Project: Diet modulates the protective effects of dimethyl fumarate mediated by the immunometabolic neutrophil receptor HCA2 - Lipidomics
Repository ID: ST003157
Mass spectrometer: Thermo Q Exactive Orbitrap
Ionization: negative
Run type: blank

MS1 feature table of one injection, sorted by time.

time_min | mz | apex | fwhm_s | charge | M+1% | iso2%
35.52 | 783.836 | 3.0e4 | 81 | - | - | -
35.52 | 1192.753 | 2.6e4 | 11 | - | - | -
35.52 | 964.743 | 2.4e4 | 139 | - | - | -
35.52 | 1184.961 | 1.8e4 | 26 | - | - | -
35.52 | 784.537 | 1.7e4 | 26 | - | - | -
35.55 | 929.818 | 2.8e4 | 12 | - | - | -
35.55 | 812.604 | 2.3e4 | 94 | - | - | -
35.55 | 970.828 | 2.0e4 | 30 | - | - | -
35.55 | 1278.084 | 1.9e4 | 17 | - | - | -
35.57 | 330.963 | 2.2e4 | 11 | - | - | -
35.57 | 693.809 | 2.1e4 | 19 | - | - | -
35.57 | 966.738 | 1.8e4 | 25 | - | - | -
35.57 | 1098.804 | 1.7e4 | 10 | - | - | -
35.60 | 674.726 | 3.5e4 | 78 | - | - | -
35.60 | 770.864 | 2.1e4 | 14 | - | - | -
35.60 | 582.788 | 1.9e4 | 19 | - | - | -
35.62 | 502.781 | 2.9e4 | 110 | - | - | -
35.62 | 1202.783 | 2.8e4 | 16 | - | - | -
35.62 | 976.848 | 2.0e4 | 23 | - | - | -
35.64 | 1032.729 | 2.3e4 | 8 | - | - | -
35.64 | 788.812 | 2.1e4 | 13 | - | - | -
35.67 | 633.788 | 3.2e4 | 237 | - | - | -
35.67 | 721.841 | 2.8e4 | 157 | - | - | -
35.67 | 636.761 | 2.7e4 | 69 | - | - | -
35.67 | 855.617 | 2.5e4 | 48 | - | - | -
35.67 | 633.824 | 2.5e4 | 45 | - | - | -
35.67 | 751.465 | 2.0e4 | 24 | - | - | -
35.67 | 565.837 | 1.9e4 | 62 | - | - | -
35.67 | 808.880 | 1.7e4 | 13 | - | - | -
35.69 | 565.801 | 3.4e4 | 286 | - | - | -
35.69 | 1296.805 | 3.2e4 | 66 | - | - | -
35.69 | 1210.991 | 2.9e4 | 70 | - | - | -
35.69 | 856.799 | 2.8e4 | 63 | - | - | -
35.69 | 1206.770 | 2.5e4 | 14 | - | - | -
35.69 | 1128.748 | 2.5e4 | 36 | - | - | -
35.69 | 1240.025 | 2.3e4 | 41 | - | - | -
35.69 | 649.859 | 2.3e4 | 23 | - | - | -
35.69 | 553.804 | 2.0e4 | 8 | - | - | -
35.69 | 1008.783 | 1.8e4 | 23 | - | - | -
35.69 | 439.102 | 1.8e4 | 18 | - | - | -
35.69 | 908.861 | 1.7e4 | 16 | - | - | -
35.69 | 1001.812 | 1.7e4 | 16 | - | - | -
35.71 | 684.747 | 3.9e4 | 211 | - | - | -
35.74 | 780.492 | 2.3e4 | 34 | - | - | -
35.74 | 906.839 | 2.0e4 | 15 | - | - | -
35.74 | 453.905 | 1.7e4 | 14 | - | - | -
35.76 | 1340.748 | 3.4e4 | 53 | - | - | -
35.76 | 1472.734 | 3.3e4 | 19 | - | - | -
35.76 | 1318.696 | 3.0e4 | 15 | - | - | -
35.76 | 1082.811 | 2.7e4 | 67 | - | - | -
35.76 | 393.172 | 2.2e4 | 26 | - | - | -
35.76 | 846.585 | 2.1e4 | 12 | - | - | -
35.76 | 1105.812 | 2.1e4 | 24 | - | - | -
35.76 | 1039.817 | 2.0e4 | 15 | - | - | -
35.76 | 516.860 | 1.8e4 | 15 | - | - | -
35.76 | 430.067 | 1.7e4 | 8 | - | - | -
35.78 | 604.919 | 2.1e4 | 40 | - | - | -
35.78 | 886.821 | 2.0e4 | 18 | - | - | -
35.81 | 669.369 | 3.5e4 | 135 | - | - | -
35.81 | 692.792 | 3.4e4 | 316 | - | - | -
35.81 | 1149.790 | 2.9e4 | 100 | - | - | -
35.81 | 1305.112 | 2.2e4 | 11 | - | - | -
35.81 | 990.714 | 2.1e4 | 13 | - | - | -
35.81 | 742.874 | 2.1e4 | 40 | - | - | -
35.81 | 497.788 | 2.1e4 | 22 | - | - | -
35.81 | 757.544 | 1.9e4 | 9 | - | - | -
35.81 | 660.710 | 1.8e4 | 9 | - | - | -
35.83 | 935.845 | 3.1e4 | 46 | - | - | -
35.83 | 828.850 | 2.5e4 | 24 | - | - | -
35.83 | 760.862 | 2.4e4 | 31 | - | - | -
35.83 | 662.382 | 2.2e4 | 27 | - | - | -
35.83 | 283.264 | 1.9e4 | 11 | - | - | -
35.83 | 1055.786 | 1.7e4 | 8 | - | - | -
35.85 | 964.824 | 2.7e4 | 26 | - | - | -
35.85 | 806.525 | 2.3e4 | 59 | - | - | -
35.85 | 418.041 | 1.8e4 | 45 | - | - | -
35.85 | 673.450 | 1.7e4 | 15 | - | - | -
35.87 | 714.929 | 2.2e4 | 24 | - | - | -
35.87 | 670.838 | 2.0e4 | 8 | - | - | -
35.89 | 500.853 | 1.8e4 | 29 | - | - | -
35.91 | 834.849 | 3.2e4 | 46 | - | - | -
35.91 | 1326.733 | 2.8e4 | 40 | - | - | -
35.91 | 1306.115 | 2.2e4 | 12 | - | - | -
35.91 | 697.400 | 2.1e4 | 44 | - | - | -
35.91 | 511.804 | 2.0e4 | 17 | - | - | -
35.94 | 718.480 | 4.1e4 | 29 | - | - | -
35.94 | 1278.083 | 2.3e4 | 18 | - | - | -
35.94 | 1150.801 | 1.8e4 | 16 | - | - | -
35.94 | 1215.804 | 1.7e4 | 20 | - | - | -
35.96 | 908.778 | 2.6e4 | 55 | - | - | -
35.96 | 586.868 | 2.2e4 | 37 | - | - | -
35.96 | 718.764 | 2.1e4 | 14 | - | - | -
35.96 | 701.445 | 2.1e4 | 8 | - | - | -
35.96 | 651.366 | 2.1e4 | 63 | - | - | -
35.98 | 668.842 | 2.5e4 | 62 | - | - | -
35.98 | 1202.784 | 2.1e4 | 8 | - | - | -
35.98 | 1206.766 | 2.0e4 | 11 | - | - | -
35.98 | 1218.787 | 1.9e4 | 12 | - | - | -
35.98 | 1055.785 | 1.8e4 | 11 | - | - | -
36.00 | 983.789 | 3.0e4 | 54 | - | - | -
36.00 | 1060.760 | 2.6e4 | 67 | - | - | -
36.00 | 1180.728 | 2.4e4 | 10 | - | - | -
36.00 | 1163.802 | 2.3e4 | 26 | - | - | -
36.00 | 393.172 | 2.1e4 | 44 | - | - | -
36.00 | 902.838 | 2.1e4 | 19 | - | - | -
36.03 | 840.871 | 3.0e4 | 28 | - | - | -
36.03 | 782.916 | 2.6e4 | 62 | - | - | -
36.03 | 919.808 | 2.1e4 | 14 | - | - | -
36.03 | 685.866 | 2.1e4 | 11 | - | - | -
36.05 | 1022.798 | 2.7e4 | 73 | - | - | -
36.05 | 492.916 | 2.5e4 | 20 | - | - | -
36.05 | 1070.794 | 2.3e4 | 17 | - | - | -
36.05 | 740.895 | 2.0e4 | 35 | - | - | -
36.05 | 804.818 | 2.0e4 | 13 | - | - | -
36.10 | 589.880 | 3.8e4 | 94 | - | - | -
36.10 | 688.741 | 3.4e4 | 265 | - | - | -
36.10 | 1066.808 | 2.9e4 | 30 | - | - | -
36.10 | 1466.974 | 2.7e4 | 29 | - | - | -
36.10 | 946.838 | 2.7e4 | 66 | - | - | -
36.10 | 959.710 | 2.7e4 | 39 | - | - | -
36.10 | 1138.783 | 2.7e4 | 22 | - | - | -
36.10 | 908.858 | 2.6e4 | 8 | - | - | -
36.10 | 1051.777 | 2.5e4 | 27 | - | - | -
36.10 | 1239.020 | 2.5e4 | 67 | - | - | -
36.10 | 900.649 | 2.3e4 | 13 | - | - | -
36.10 | 698.763 | 2.3e4 | 17 | - | - | -
36.10 | 1262.744 | 2.2e4 | 12 | - | - | -
36.10 | 851.093 | 2.2e4 | 49 | - | - | -
36.10 | 962.831 | 2.2e4 | 24 | - | - | -
36.12 | 1183.962 | 2.8e4 | 41 | - | - | -
36.12 | 326.188 | 2.5e4 | 99 | - | - | -
36.12 | 828.767 | 2.2e4 | 13 | - | - | -
36.12 | 1155.931 | 2.2e4 | 36 | - | - | -
36.12 | 753.854 | 2.2e4 | 29 | - | - | -
36.12 | 582.788 | 2.1e4 | 49 | - | - | -
36.12 | 1003.833 | 2.0e4 | 28 | - | - | -
36.12 | 473.091 | 2.0e4 | 35 | - | - | -
36.12 | 846.585 | 2.0e4 | 15 | - | - | -
36.12 | 692.448 | 1.8e4 | 17 | - | - | -
36.14 | 619.773 | 5.8e4 | 326 | - | - | -
36.14 | 741.732 | 3.3e4 | 198 | - | - | -
36.14 | 1030.818 | 2.4e4 | 38 | - | - | -
36.14 | 966.739 | 2.1e4 | 18 | - | - | -
36.14 | 1264.723 | 1.9e4 | 28 | - | - | -
36.16 | 638.337 | 6.3e4 | 182 | 1 | 41 | -
36.16 | 826.583 | 5.3e4 | 308 | - | - | -
36.16 | 700.443 | 5.0e4 | 110 | 1 | 48 | -
36.16 | 1666.961 | 2.8e4 | 42 | - | - | -
36.16 | 594.883 | 2.8e4 | 106 | - | - | -
36.16 | 735.460 | 2.6e4 | 50 | - | - | -
36.16 | 918.890 | 2.5e4 | 12 | - | - | -
36.16 | 497.813 | 2.5e4 | 71 | - | - | -
36.16 | 901.651 | 2.1e4 | 8 | - | - | -
36.16 | 873.620 | 2.1e4 | 24 | - | - | -
36.16 | 716.461 | 2.1e4 | 15 | - | - | -
36.16 | 910.677 | 2.0e4 | 19 | - | - | -
36.16 | 856.800 | 1.9e4 | 26 | - | - | -
36.16 | 595.860 | 1.9e4 | 34 | - | - | -
36.16 | 779.497 | 1.9e4 | 21 | - | - | -
36.16 | 780.492 | 1.8e4 | 8 | - | - | -
36.18 | 702.757 | 2.2e4 | 8 | - | - | -
36.18 | 1486.749 | 2.0e4 | 13 | - | - | -
36.18 | 452.151 | 1.9e4 | 32 | - | - | -
36.18 | 938.708 | 1.8e4 | 13 | - | - | -
36.20 | 650.776 | 2.7e4 | 338 | - | - | -
36.20 | 1127.899 | 2.5e4 | 16 | - | - | -
36.20 | 787.847 | 2.3e4 | 8 | - | - | -
36.20 | 1328.728 | 2.1e4 | 8 | - | - | -
36.20 | 729.477 | 2.1e4 | 11 | - | - | -
36.23 | 1266.985 | 2.0e4 | 40 | - | - | -
36.23 | 674.886 | 1.8e4 | 8 | - | - | -
36.25 | 701.776 | 3.0e4 | 251 | - | - | -
36.25 | 410.813 | 2.4e4 | 152 | - | - | -
36.25 | 558.837 | 2.1e4 | 16 | - | - | -
36.25 | 649.860 | 2.0e4 | 25 | - | - | -
36.27 | 657.867 | 3.8e4 | 137 | - | - | -
36.27 | 1055.785 | 2.4e4 | 6 | - | - | -
36.27 | 902.839 | 2.0e4 | 7 | - | - | -
36.27 | 693.810 | 1.9e4 | 27 | - | - | -
36.30 | 838.851 | 2.1e4 | 11 | - | - | -
36.30 | 350.858 | 1.8e4 | 21 | - | - | -
36.32 | 769.764 | 3.2e4 | 118 | - | - | -
36.32 | 770.864 | 2.3e4 | 14 | - | - | -
36.32 | 1065.996 | 2.2e4 | 69 | - | - | -
36.32 | 639.837 | 1.9e4 | 30 | - | - | -
36.32 | 1231.788 | 1.9e4 | 11 | - | - | -
36.34 | 772.804 | 3.1e4 | 82 | - | - | -
36.34 | 1340.748 | 2.4e4 | 25 | - | - | -
36.34 | 956.710 | 1.9e4 | 33 | - | - | -
36.36 | 724.429 | 4.2e4 | 21 | - | - | -
36.36 | 778.494 | 3.1e4 | 142 | - | - | -
36.36 | 840.791 | 2.8e4 | 110 | - | - | -
36.36 | 751.465 | 2.1e4 | 19 | - | - | -
36.36 | 900.648 | 2.1e4 | 19 | - | - | -
36.36 | 772.884 | 1.7e4 | 12 | - | - | -
36.36 | 1112.739 | 1.7e4 | 11 | - | - | -
36.38 | 821.841 | 3.0e4 | 13 | - | - | -
36.38 | 1408.734 | 2.9e4 | 55 | - | - | -
36.38 | 1182.960 | 2.8e4 | 33 | - | - | -
36.38 | 954.807 | 2.4e4 | 23 | - | - | -
